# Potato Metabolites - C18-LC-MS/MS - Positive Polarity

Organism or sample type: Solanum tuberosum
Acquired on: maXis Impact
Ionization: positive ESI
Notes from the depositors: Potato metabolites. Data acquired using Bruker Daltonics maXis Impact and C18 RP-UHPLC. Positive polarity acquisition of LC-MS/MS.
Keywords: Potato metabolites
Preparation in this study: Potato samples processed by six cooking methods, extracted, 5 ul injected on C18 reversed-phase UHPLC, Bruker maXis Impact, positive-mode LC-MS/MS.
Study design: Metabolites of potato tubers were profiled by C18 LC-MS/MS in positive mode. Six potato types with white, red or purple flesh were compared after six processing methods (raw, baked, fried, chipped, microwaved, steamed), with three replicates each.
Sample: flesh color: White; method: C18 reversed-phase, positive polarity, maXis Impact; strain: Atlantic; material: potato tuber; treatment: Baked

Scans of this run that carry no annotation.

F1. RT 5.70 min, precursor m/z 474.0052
#m/z  intensità
84.0811  12
96.0467  12
98.9837  11
110.0705  75
120.0798  100
121.0829  14
129.1028  48
142.0690  11
155.0899  13
156.0775  15
159.0896  17
160.1047  11
172.1100  15
173.1292  65
188.1426  12
201.1258  28
213.0927  11
218.1477  50
219.1488  29
225.1622  12
233.1666  15
235.1076  13
242.1779  16
245.1258  16
247.1446  21
253.0945  20
306.1270  15
317.1085  19
338.1854  16
340.1537  11
344.1951  22
368.1171  15
380.6925  12
398.3431  19
414.1832  15
422.2054  12

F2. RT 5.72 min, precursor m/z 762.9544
#m/z  intensità
86.0963  36
129.1016  12
141.1016  16
169.0973  40
173.1291  76
187.1441  49
201.1226  23
215.1391  31
242.1506  10
245.1859  40
252.1344  100
253.1370  14
270.1453  69
271.1479  11
287.0986  9
316.1494  9
337.2220  11
355.2324  12
365.2180  17
383.2278  19
400.1826  9
412.2914  18
469.2036  16
487.2124  11
496.3096  8
514.3231  52
515.3265  11
572.3022  13
600.2982  11
631.8580  30
632.3563  15
640.8612  18
641.3615  17
688.3987  12
688.9022  11
696.4385  9

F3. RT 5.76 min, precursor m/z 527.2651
#m/z  intensità
103.0537  4
110.0713  38
120.0809  100
121.0843  7
129.1024  5
166.0865  35
167.0876  4
173.1286  36
174.1312  3
181.1086  3
186.1275  4
201.1232  4
217.1333  25
218.1360  4
245.1289  11
253.0932  21
276.1430  3
320.1714  4
338.1817  12
350.1099  4
354.6504  5
365.6618  3
368.1205  9
385.1474  4
414.1871  5
422.2023  6
422.7045  3
428.1848  3
453.2098  5
465.7159  3
470.7264  4
487.7196  3
496.2165  5
514.2458  3
522.2587  5
522.7582  3

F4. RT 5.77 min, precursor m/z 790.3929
#m/z  intensità
110.0708  22
120.0799  20
166.0865  11
173.1290  28
217.1336  75
218.1382  16
219.1495  20
245.1287  100
246.1331  12
247.1402  11
253.0928  20
265.1554  23
338.1823  25
344.1960  52
345.1990  10
453.2102  11
509.2758  50
510.2757  18
522.2598  13
528.2417  19
528.7447  12
544.2649  10
568.2377  11
584.7867  10
601.7762  13
644.3207  12
651.3095  11
651.8140  11
658.3179  13
658.8191  12
690.3353  10
693.8516  10
707.8531  33
708.3551  23
708.8506  11
790.3954  31

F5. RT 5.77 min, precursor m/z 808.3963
#m/z  intensità
86.0971  24
120.0789  19
136.0744  14
215.1398  18
228.1349  12
233.1493  42
251.1026  100
252.1036  17
263.1014  20
279.0973  76
280.0995  15
329.1833  14
330.1306  8
362.1709  14
398.2007  8
426.1665  26
427.1697  10
442.2660  8
493.1918  9
541.1930  77
542.1964  16
556.2699  9
595.2772  12
603.3124  9
612.2646  16
613.2894  15
631.3019  20
640.2586  48
641.2648  21
716.3919  14
726.3737  9
727.3701  9
744.3918  20
745.3942  10
753.3412  17
754.3442  9

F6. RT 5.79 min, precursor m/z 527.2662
#m/z  intensità
84.0828  4
86.0960  5
93.0452  4
103.0539  12
110.0714  40
120.0812  100
121.0847  8
129.1025  9
131.0486  5
136.0747  4
138.1257  4
166.0861  31
167.0901  5
173.1292  36
181.1077  6
201.1244  5
217.1334  22
218.1380  5
237.1337  4
245.1280  9
253.0943  18
265.1308  5
276.1457  5
338.1836  14
339.1838  6
341.1450  4
350.1106  4
354.6506  10
368.1222  12
422.2040  10
453.2093  5
470.7308  5
474.1851  5
479.7195  4
514.2462  6
522.2615  7

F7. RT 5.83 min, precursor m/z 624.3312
#m/z  intensità
120.0806  4
129.1025  11
173.1302  20
174.1319  3
201.1249  7
217.1351  9
218.1504  8
219.1514  5
226.1198  3
233.1655  2
244.1315  2
245.1298  14
246.1330  2
247.1447  4
344.1986  9
345.2029  2
393.9727  5
411.2518  2
413.9806  3
415.9756  2
455.9907  3
463.2725  3
475.9958  4
477.9931  5
491.2701  5
492.2686  2
540.0106  12
541.0107  2
558.0203  5
571.2009  2
589.2147  4
622.0333  100

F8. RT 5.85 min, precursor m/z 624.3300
#m/z  intensità
84.0810  3
120.0810  6
129.1024  10
173.1296  20
174.1329  2
201.1243  7
217.1341  12
218.1505  6
219.1509  4
226.1200  2
233.1663  3
244.1307  2
245.1300  15
247.1440  5
331.2350  2
344.1979  12
345.2003  2
393.9731  4
411.2488  2
413.9788  2
415.9753  2
455.9873  2
463.2715  3
474.1855  2
475.9944  3
477.9909  5
478.3024  3
491.2671  6
540.0073  12
541.0109  3
558.0182  4
589.2125  2
622.0306  100

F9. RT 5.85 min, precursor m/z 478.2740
#m/z  intensità
83.0495  3
85.0298  4
110.0710  3
111.0435  11
120.0803  8
129.0542  13
129.1032  8
153.0587  3
173.1303  5
175.0704  2
189.0755  3
215.0551  4
217.1326  3
233.0696  4
233.1647  3
245.1240  3
246.1796  5
249.0616  3
255.0467  4
256.0467  2
278.2459  3
295.1629  3
344.2005  3
359.1574  2
380.3362  6
381.3341  4
398.3438  100
399.3463  37
400.3471  5
401.3475  3
426.3319  3
458.7593  4

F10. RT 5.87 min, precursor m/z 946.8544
#m/z  intensità
86.0965  13
129.0575  4
129.1016  15
147.0644  5
159.0758  4
169.1333  10
170.1424  4
185.0897  4
186.1250  8
197.1280  11
215.1390  6
228.1314  5
231.1165  8
233.1492  6
243.1331  5
249.1245  11
277.1171  13
300.1190  6
310.2089  6
315.1309  4
365.3224  5
371.1523  4
372.1892  4
383.3274  6
425.2390  7
426.2361  4
706.4472  4
749.9257  7
750.4213  8
750.9163  5
835.9638  4
836.4658  8
836.9706  5
852.5059  6
941.1848  4
946.8510  100

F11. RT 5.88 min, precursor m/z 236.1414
#m/z  intensità
86.0599  3
96.0199  6
96.0856  2
98.0210  2
98.0953  2
107.0848  3
117.0722  2
123.1166  3
124.1112  13
136.0516  53
137.0532  4
138.0497  10
142.1223  100
143.1244  11
144.1311  3
162.0800  2
180.0817  3
236.1387  5

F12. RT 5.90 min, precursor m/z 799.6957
#m/z  intensità
86.0962  25
110.0717  10
120.0802  12
129.1041  16
136.0763  21
137.0822  10
183.1128  9
183.1485  38
185.1646  97
199.1089  47
201.1222  32
211.1430  22
213.1592  100
214.1625  14
227.1035  70
228.1075  14
229.1147  10
289.0853  12
298.1784  15
326.1751  27
326.2425  12
327.1739  14
368.1921  12
399.2618  10
489.2308  12
514.3712  33
515.3705  13
558.2670  15
718.1328  15
718.3787  20
718.6342  27
718.8928  14
746.4088  15
746.6533  17
747.1580  12
747.4156  9
